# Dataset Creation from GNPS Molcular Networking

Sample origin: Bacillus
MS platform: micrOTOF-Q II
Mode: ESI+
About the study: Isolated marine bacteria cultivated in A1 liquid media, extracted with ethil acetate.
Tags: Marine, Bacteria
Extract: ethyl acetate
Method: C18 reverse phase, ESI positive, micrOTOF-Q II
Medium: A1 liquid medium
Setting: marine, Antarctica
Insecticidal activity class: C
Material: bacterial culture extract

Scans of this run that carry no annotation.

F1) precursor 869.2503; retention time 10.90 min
734.244 11
679.212 12
678.215 58
677.211 100
676.213 53
660.197 10
659.197 18
484.183 7
379.138 9
364.108 8
296.097 8
295.090 10
272.116 7
137.023 13

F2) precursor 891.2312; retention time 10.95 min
621.184 42
477.147 36
476.150 70
475.141 43
463.144 52
462.117 45
461.124 74
391.110 35
389.149 34
326.108 35
325.099 39
318.071 100
317.061 41
303.043 44

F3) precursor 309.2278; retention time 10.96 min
307.176 98
293.118 46
266.049 29
146.053 30
144.078 50
143.077 38
132.051 30
120.089 35
118.063 48
117.070 46
115.048 100
110.018 37
107.070 30
105.073 42

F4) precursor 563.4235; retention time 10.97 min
561.396 100
560.392 98
400.349 5
398.334 4
98.093 21

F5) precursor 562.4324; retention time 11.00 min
560.393 100
98.093 10

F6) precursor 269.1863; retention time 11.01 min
269.183 100
252.181 8
147.092 6
135.087 6
124.098 7
121.074 11
117.088 7
115.051 12
109.070 10
108.064 10
107.084 6
105.055 10
95.057 6
78.929 6

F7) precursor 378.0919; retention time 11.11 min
376.208 100
361.160 20
335.138 19
334.084 18
317.153 22
314.132 26
287.078 19
272.173 18
267.120 22
144.084 30
130.059 27
117.067 27
106.069 20
105.058 30

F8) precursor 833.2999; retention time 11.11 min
833.307 100
659.233 27
643.233 53
641.207 26
590.191 28
589.158 56
453.159 19
422.159 23
378.124 19
347.139 39
295.099 26
264.095 30
159.075 19
137.020 22

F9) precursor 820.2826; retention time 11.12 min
628.223 100
609.193 66
482.065 47
468.216 56
462.177 48
431.029 62
333.077 47
323.130 57
317.067 49
309.031 51
297.121 49
295.135 53
167.050 57
106.026 49

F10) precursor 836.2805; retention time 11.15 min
836.269 100
644.248 55
643.223 17
578.211 18
506.258 17
359.185 26
347.210 19
347.137 21
344.202 15
343.166 18
287.130 25
280.097 16
265.100 16
264.094 46

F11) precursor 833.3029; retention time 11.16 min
833.293 90
659.233 38
643.238 100
641.213 33
589.172 46
536.208 21
523.209 24
522.213 20
404.140 19
347.137 42
295.088 52
279.098 22
264.105 46
185.084 23

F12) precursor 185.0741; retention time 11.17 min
168.056 15
155.108 12
145.047 17
140.046 43
130.058 25
116.047 21
114.033 53
113.036 100
112.023 13
111.016 16
105.052 18
103.053 56
102.056 25
98.980 18

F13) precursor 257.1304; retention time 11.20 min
257.129 100
167.080 3
155.060 2
144.083 11
143.071 4
131.070 5
130.148 2
130.066 5
129.069 9
128.056 2
118.065 4
117.062 13
116.061 4
115.051 5

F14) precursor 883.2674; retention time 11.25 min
693.234 16
692.222 79
691.229 100
690.227 23
591.199 10
590.181 12
498.196 11
497.182 9
480.167 10
479.166 9
397.146 13
379.135 11
378.132 14
296.088 16

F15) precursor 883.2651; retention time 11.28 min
693.233 19
692.229 89
691.224 100
690.222 38
673.219 11
590.173 11
498.187 8
480.162 11
380.131 10
379.125 23
378.131 20
296.093 20
295.095 16
137.021 13

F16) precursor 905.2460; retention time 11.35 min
771.244 26
770.229 28
715.224 27
613.171 37
612.166 41
477.138 73
476.143 92
475.141 100
433.104 30
356.177 32
341.119 49
339.130 33
318.073 31
317.067 46

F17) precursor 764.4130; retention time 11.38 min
764.404 61
762.245 14
581.273 12
580.269 35
579.272 52
559.272 7
558.265 19
557.262 54
556.252 100
554.250 12
539.254 16
538.238 26
537.232 7
333.096 7

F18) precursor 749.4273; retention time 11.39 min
747.253 9
746.240 8
566.297 6
565.291 13
564.282 35
562.281 4
543.283 8
542.267 28
541.267 100
540.264 4
524.261 11
523.255 34
467.199 4
297.090 5

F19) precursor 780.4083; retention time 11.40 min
780.412 42
763.224 16
596.245 26
595.256 23
579.307 26
573.247 46
572.246 100
558.256 18
557.257 47
556.264 72
555.255 29
539.270 14
537.286 15
349.094 16

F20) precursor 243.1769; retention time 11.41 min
155.112 24
141.088 22
129.112 13
121.052 17
120.075 20
114.091 100
112.033 15
108.071 13
105.054 38
103.059 38
102.089 16
101.031 23
99.050 13
98.094 27

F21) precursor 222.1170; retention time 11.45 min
220.133 13
138.065 35
130.040 27
129.063 19
121.070 26
119.065 11
118.066 27
113.057 14
110.054 100
106.064 16
104.049 30
103.053 27
96.053 14
94.056 89

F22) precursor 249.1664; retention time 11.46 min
157.091 33
151.080 41
133.093 54
130.036 69
125.068 50
113.002 29
112.901 28
107.092 59
105.075 44
103.058 77
100.999 34
91.050 100

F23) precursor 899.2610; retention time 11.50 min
884.250 52
883.253 100
882.238 43
747.230 17
746.224 19
708.218 17
691.233 21
690.223 48
689.198 31
672.193 23
535.183 19
435.120 18
378.141 19
295.093 32

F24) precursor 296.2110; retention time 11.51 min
296.210 100
268.129 3
153.141 5
145.084 2
144.085 10
143.072 5
129.059 2
128.056 2
118.062 2
117.064 8
116.057 1
115.054 10
98.074 3
97.072 28

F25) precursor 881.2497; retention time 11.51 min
748.250 5
747.241 11
692.227 6
691.228 43
690.224 100
673.217 8
672.213 22
536.200 6
480.175 5
479.174 13
378.128 13
295.093 17
159.075 6
137.021 19

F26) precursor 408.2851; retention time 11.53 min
408.287 100
406.217 9
393.262 3
368.123 2
363.131 2
361.131 4
339.067 2
331.142 2
324.174 2
287.111 2
261.159 2
258.237 2
130.057 2
98.092 8

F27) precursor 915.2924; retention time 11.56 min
669.143 44
660.155 35
578.140 35
576.453 33
475.154 47
454.134 30
422.261 51
415.301 34
392.214 36
375.084 40
346.206 44
329.148 100
318.079 40
308.098 30

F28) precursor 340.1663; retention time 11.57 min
340.166 100
338.210 53
338.113 36
322.210 36
302.109 32
298.113 43
297.119 45
293.154 33
272.120 47
258.254 31
254.071 35
144.077 55
117.060 43
91.045 49

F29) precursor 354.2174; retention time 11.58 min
354.217 100
211.144 1
155.059 1
145.084 2
144.080 17
143.072 3
118.067 1
117.066 7
115.055 2
109.076 2
103.054 1
98.075 1
97.073 15
91.050 1

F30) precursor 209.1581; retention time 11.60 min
140.049 71
138.137 34
134.070 32
115.051 100
114.093 44
109.116 25
109.074 28
107.076 48
104.056 21
101.052 21
95.080 41
94.070 24
92.048 21
91.054 20

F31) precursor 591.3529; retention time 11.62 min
591.357 100
574.347 29
571.313 12
544.279 11
472.736 12
388.192 12
386.161 16
285.204 12
265.089 13
258.137 12
131.059 17
130.061 13
107.061 14
98.051 13

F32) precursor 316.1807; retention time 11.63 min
289.163 57
281.094 70
273.132 42
258.098 42
155.054 45
144.087 70
143.069 57
134.059 48
123.045 45
117.069 100
115.067 40
107.057 38
96.044 42
94.059 50

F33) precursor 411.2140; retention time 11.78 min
411.217 100
409.241 3
396.285 3
393.208 5
270.163 4
269.140 5
268.144 9
267.174 4
251.120 4
144.079 10
130.057 3
125.064 4
107.065 4
98.096 14

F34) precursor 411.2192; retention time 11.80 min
411.217 100
409.215 4
394.291 4
393.215 5
357.273 2
351.224 2
268.145 17
251.119 7
144.076 14
130.059 2
117.074 2
115.053 3
107.061 13
98.093 15

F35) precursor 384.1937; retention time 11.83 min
382.202 100
367.178 63
366.224 70
350.308 40
322.155 37
256.254 42
255.109 63
145.076 37
126.040 35
121.078 37
113.022 83
111.060 46
97.032 36
93.052 39

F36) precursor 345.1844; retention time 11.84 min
345.181 100
343.120 5
326.178 5
301.132 4
299.095 3
271.171 3
262.140 4
261.116 12
112.070 5
109.096 3
108.041 4
107.080 3
103.051 3
99.054 3

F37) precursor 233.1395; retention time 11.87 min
156.106 76
149.074 55
145.083 30
133.041 27
132.060 25
118.063 29
116.089 25
114.098 26
114.040 28
109.094 25
103.051 87
102.041 100
99.984 34
86.092 29

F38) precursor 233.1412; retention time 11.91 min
156.102 24
149.080 23
144.076 17
142.078 14
132.044 23
115.045 35
114.112 16
109.073 15
107.043 20
105.066 42
102.034 100
99.978 29
91.046 16
86.091 27

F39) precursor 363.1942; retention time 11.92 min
347.182 5
346.186 20
345.184 100
261.126 6
156.102 30
149.075 10
132.047 8
114.037 7
102.035 10

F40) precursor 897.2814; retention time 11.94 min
706.249 51
705.236 100
692.224 48
688.249 52
687.234 43
551.207 32
479.180 30
394.139 35
392.137 32
379.129 43
378.131 65
297.097 43
296.086 35
137.020 66

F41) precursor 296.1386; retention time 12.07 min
296.139 100
269.110 7
268.065 9
267.133 7
132.085 7
130.063 29
121.081 7
120.080 21
111.073 7
109.132 7
107.073 15
105.063 6
103.050 37
91.048 15

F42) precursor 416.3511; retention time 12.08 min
416.349 100
414.333 16
398.247 1
382.303 1
351.118 1
328.144 1
324.210 1
302.114 1
301.273 1
297.137 1
145.075 1
109.054 1
98.092 8

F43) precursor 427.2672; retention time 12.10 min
427.265 100
425.241 9
425.122 4
410.194 5
408.193 6
344.196 10
331.090 4
313.219 4
311.164 4
265.112 4
260.242 8
145.077 4
144.076 9
105.067 5

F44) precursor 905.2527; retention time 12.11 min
891.246 44
804.932 50
613.159 100
568.099 39
537.196 44
520.184 52
485.069 51
476.136 88
475.133 52
395.009 37
372.116 35
318.069 51
317.081 69
136.033 40

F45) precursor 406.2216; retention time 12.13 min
404.205 20
392.260 17
387.213 19
371.268 18
370.248 16
360.132 13
353.256 34
352.250 100
345.184 13
342.194 30
306.253 15
278.114 16
132.076 15
105.073 18

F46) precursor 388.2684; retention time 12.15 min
386.314 13
386.172 100
372.178 19
371.142 14
370.227 15
369.300 23
353.234 20
352.256 63
334.217 15
296.977 13
281.213 14
111.059 13
105.067 18
91.045 17

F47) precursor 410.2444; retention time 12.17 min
408.281 100
392.238 40
373.267 29
367.153 36
351.231 38
329.159 31
320.081 30
305.243 29
271.183 28
266.124 43
252.103 30
115.058 28
105.079 29
98.090 32

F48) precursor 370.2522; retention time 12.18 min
368.239 100
353.186 20
352.138 25
351.156 20
318.254 18
316.183 19
308.154 28
299.197 19
281.148 22
280.090 19
275.091 18
143.065 19
115.072 30
101.050 19

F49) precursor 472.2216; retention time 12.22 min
470.213 62
456.176 22
427.264 19
384.195 36
362.141 18
357.189 38
356.167 100
355.170 21
354.159 25
329.150 87
328.159 25
311.136 26
267.119 26
120.084 25

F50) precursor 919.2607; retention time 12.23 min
786.229 51
760.305 38
627.211 37
490.188 49
477.127 100
455.066 43
418.107 48
389.228 42
345.216 40
332.074 38
318.080 62
317.072 70
275.054 41
189.814 37

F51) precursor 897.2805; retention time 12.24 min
707.247 12
706.250 39
705.247 40
693.242 30
692.230 96
691.228 100
690.226 44
673.211 15
672.209 16
481.183 13
480.179 17
378.131 18
296.099 12
295.090 23

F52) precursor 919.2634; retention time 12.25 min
784.245 46
649.224 60
626.166 41
491.152 80
490.167 54
477.141 75
475.138 85
445.176 43
403.144 48
360.066 40
332.072 84
319.084 100
318.073 53
317.073 71

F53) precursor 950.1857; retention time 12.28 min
813.139 66
690.169 78
508.077 78
507.074 100
476.060 62
459.207 66
396.200 78
390.131 91
363.017 80
346.050 74
338.232 63
315.172 62
297.143 77
109.030 72

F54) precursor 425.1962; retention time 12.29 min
425.196 100
423.204 3
409.266 2
338.137 3
337.173 3
335.113 3
301.173 2
292.170 11
283.139 6
282.123 34
268.137 3
265.113 2
145.081 3
144.077 12

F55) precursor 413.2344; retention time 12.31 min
413.232 100
411.286 7
386.211 2
367.177 3
362.219 4
344.227 2
322.131 4
312.074 3
299.102 3
269.801 3
144.081 14
123.038 4
117.065 3
97.073 6

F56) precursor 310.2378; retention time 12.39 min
293.139 25
252.242 22
169.133 22
144.078 29
137.014 22
130.120 26
124.117 23
120.078 20
118.057 26
117.072 46
111.073 29
109.044 59
108.046 100
98.096 24

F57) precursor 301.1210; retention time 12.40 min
290.748 21
284.221 22
284.128 27
282.141 25
155.057 100
144.090 23
130.060 33
129.051 43
128.050 39
127.032 26
126.045 25
115.055 42
106.078 44
103.057 30

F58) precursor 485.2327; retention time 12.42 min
485.239 100
483.253 8
455.204 16
426.196 12
421.171 8
395.168 39
379.109 8
370.198 8
365.144 11
340.129 8
332.020 8
319.181 8
317.187 47
153.100 22

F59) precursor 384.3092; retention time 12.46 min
367.124 75
365.144 64
350.262 77
332.218 44
314.098 100
296.151 46
294.148 59
277.223 65
144.074 54
130.061 48
117.074 70
112.078 44
96.079 52
91.045 45

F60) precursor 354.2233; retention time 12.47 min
354.221 100
352.220 14
336.216 3
310.151 4
295.102 3
279.183 2
172.112 3
144.079 4
128.048 4
112.040 3
108.070 4
98.058 3
96.036 3
95.062 3

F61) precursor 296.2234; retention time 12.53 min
294.133 100
281.131 42
280.251 59
266.118 45
263.038 47
257.039 48
159.084 45
119.078 51
115.060 52
107.104 69
105.051 44
103.049 56
97.986 53
96.038 51

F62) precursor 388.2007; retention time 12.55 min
388.201 100
245.132 1
145.076 3
144.079 16
143.073 2
131.048 1
117.067 6
115.053 2
109.071 1
108.051 1
107.049 3
104.052 1
103.052 7
97.072 11

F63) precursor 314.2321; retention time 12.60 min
312.318 36
295.138 100
284.097 22
277.081 33
274.157 20
272.173 20
265.097 19
171.076 18
133.076 22
121.055 20
116.058 23
111.112 29
105.068 30
102.038 20

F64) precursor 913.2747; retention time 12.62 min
722.253 100
721.232 98
572.131 29
525.159 27
478.266 26
455.175 29
454.179 37
447.174 29
445.066 38
342.173 42
327.134 30
326.136 29
296.093 39
295.084 37

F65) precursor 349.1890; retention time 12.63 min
349.192 100
330.085 4
325.265 5
297.851 4
278.131 4
276.103 3
265.093 6
144.078 4
110.080 4
106.070 5
105.064 15
103.060 5
96.037 4
91.049 5

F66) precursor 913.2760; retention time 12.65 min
749.235 32
748.271 37
722.258 54
721.236 100
720.248 24
693.234 17
691.226 50
538.181 17
537.216 33
436.149 34
351.085 17
326.144 24
295.090 18
263.061 17

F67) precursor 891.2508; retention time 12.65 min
699.216 100
469.133 35
405.125 58
400.092 38
398.073 43
395.066 36
369.091 36
367.061 66
356.035 38
339.048 73
338.043 87
327.089 39
321.102 38
310.058 48

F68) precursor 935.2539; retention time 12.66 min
891.251 71
618.133 66
615.145 84
480.121 74
444.186 100
440.010 66
434.070 78
414.205 72
367.021 86
351.259 88
339.247 64
303.963 66
296.997 83
296.131 93

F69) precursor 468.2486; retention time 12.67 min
468.243 100
466.198 16
437.207 8
376.192 10
346.136 9
329.118 12
318.127 9
314.123 13
294.158 9
281.167 9
277.132 11
264.115 12
126.082 9
107.047 8

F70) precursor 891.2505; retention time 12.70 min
700.215 78
699.221 88
396.075 45
395.066 100
368.081 47
367.070 64
357.065 56
356.059 58
340.075 87
339.052 85
338.052 54
328.065 47
327.077 62
310.048 79

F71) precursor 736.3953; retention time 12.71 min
736.402 10
600.786 6
594.387 6
378.241 24
377.246 100
360.225 6
359.236 14
350.121 6
349.124 36
321.662 5
290.135 6
288.022 6
286.095 6
109.103 6

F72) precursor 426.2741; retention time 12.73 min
371.269 58
354.214 100
305.158 47
293.197 31
283.195 45
282.166 34
280.106 57
254.074 28
248.078 34
162.055 44
127.062 43
120.057 29
118.064 40
97.071 49

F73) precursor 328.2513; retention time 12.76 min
326.181 45
311.259 39
310.230 79
292.204 34
287.056 54
237.152 35
154.063 43
147.087 35
144.088 100
120.030 60
117.067 54
115.053 56
107.054 39
106.069 45

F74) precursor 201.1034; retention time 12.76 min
159.066 51
144.083 43
141.092 36
134.059 41
132.058 32
128.061 92
120.039 76
117.051 46
116.047 47
115.051 80
109.064 36
104.047 39
103.047 100
98.055 85

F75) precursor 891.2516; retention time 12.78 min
700.217 48
699.217 77
681.202 40
541.143 33
396.070 54
395.068 37
368.082 64
357.057 60
356.063 66
355.077 46
339.058 71
338.046 100
328.066 33
311.060 44

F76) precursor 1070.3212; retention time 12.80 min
1070.318 100
890.233 12
878.287 16
877.280 31
690.218 30
672.223 12
536.199 20
480.170 25
479.198 11
378.123 24
343.147 15
325.089 22
324.081 36
295.096 20

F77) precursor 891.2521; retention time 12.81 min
700.236 65
699.206 100
440.097 34
396.068 52
368.078 97
367.075 73
357.060 57
356.056 84
355.075 35
340.065 38
339.053 37
338.043 53
328.066 36
310.053 80

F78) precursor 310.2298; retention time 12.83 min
310.227 100
168.145 2
144.078 23
143.071 5
127.055 2
118.073 3
117.067 10
116.047 1
115.054 3
104.045 3
103.048 2
101.056 2
97.072 15
91.049 2

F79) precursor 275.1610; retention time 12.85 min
130.082 3
122.070 3
119.083 7
118.085 73
105.076 7
102.088 100
100.072 12

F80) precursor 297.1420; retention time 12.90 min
295.180 8
295.068 13
282.273 8
281.091 100
280.118 11
278.127 27
256.114 10
153.137 9
132.074 10
127.034 8
122.069 13
116.052 10
107.040 9
94.062 9

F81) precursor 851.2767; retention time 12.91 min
851.268 13
716.263 16
692.227 14
691.238 31
690.226 14
660.242 24
659.233 100
658.235 44
641.234 23
640.227 15
479.166 11
346.142 10
295.091 14
105.032 11

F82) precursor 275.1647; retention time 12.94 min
148.093 4
130.084 3
118.084 68
102.089 100
100.073 11

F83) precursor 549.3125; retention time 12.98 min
276.163 20
275.160 100
148.097 5
146.080 4
130.085 9
118.084 57
103.091 4
102.088 55
100.073 4

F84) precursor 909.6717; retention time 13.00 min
401.347 6
400.347 48
399.345 100
398.340 70

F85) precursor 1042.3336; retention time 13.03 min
1042.325 66
927.286 14
926.270 39
925.273 100
849.278 27
732.237 21
690.222 27
536.192 23
521.192 20
479.177 45
398.343 15
378.125 42
296.088 19
295.094 27

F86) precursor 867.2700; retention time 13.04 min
732.257 11
692.228 35
691.227 43
690.223 24
676.230 54
675.231 100
674.227 50
673.210 15
658.213 12
657.224 26
656.230 10
379.128 13
378.126 13
296.093 14

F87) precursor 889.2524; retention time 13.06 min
698.243 98
477.139 49
475.134 71
398.337 100
395.090 56
367.069 63
339.094 44
327.078 62
321.076 49
317.071 49
310.058 79
304.072 47
301.071 81
275.081 58

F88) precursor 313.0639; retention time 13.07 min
311.205 32
300.047 26
298.058 100
297.171 26
296.256 26
293.118 26
270.047 30
269.038 44
267.097 28
141.062 33
119.043 32
118.028 31
115.050 29
95.048 25

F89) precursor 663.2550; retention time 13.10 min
646.237 33
645.240 59
527.228 12
472.215 8
471.211 18
470.212 100
453.201 12
452.202 30
435.194 12
434.194 63
352.160 9
351.151 30
137.022 25
102.051 7

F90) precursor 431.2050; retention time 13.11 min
431.208 73
429.232 12
415.212 64
399.197 12
398.214 26
386.208 100
288.118 18
272.141 21
267.169 33
266.162 37
130.060 13
123.092 12
110.083 19
97.072 28

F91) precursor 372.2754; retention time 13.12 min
370.163 31
355.160 33
354.246 100
329.153 35
327.109 40
299.154 37
287.202 32
287.104 47
283.079 31
264.122 32
257.138 59
151.108 36
106.062 35
101.111 31
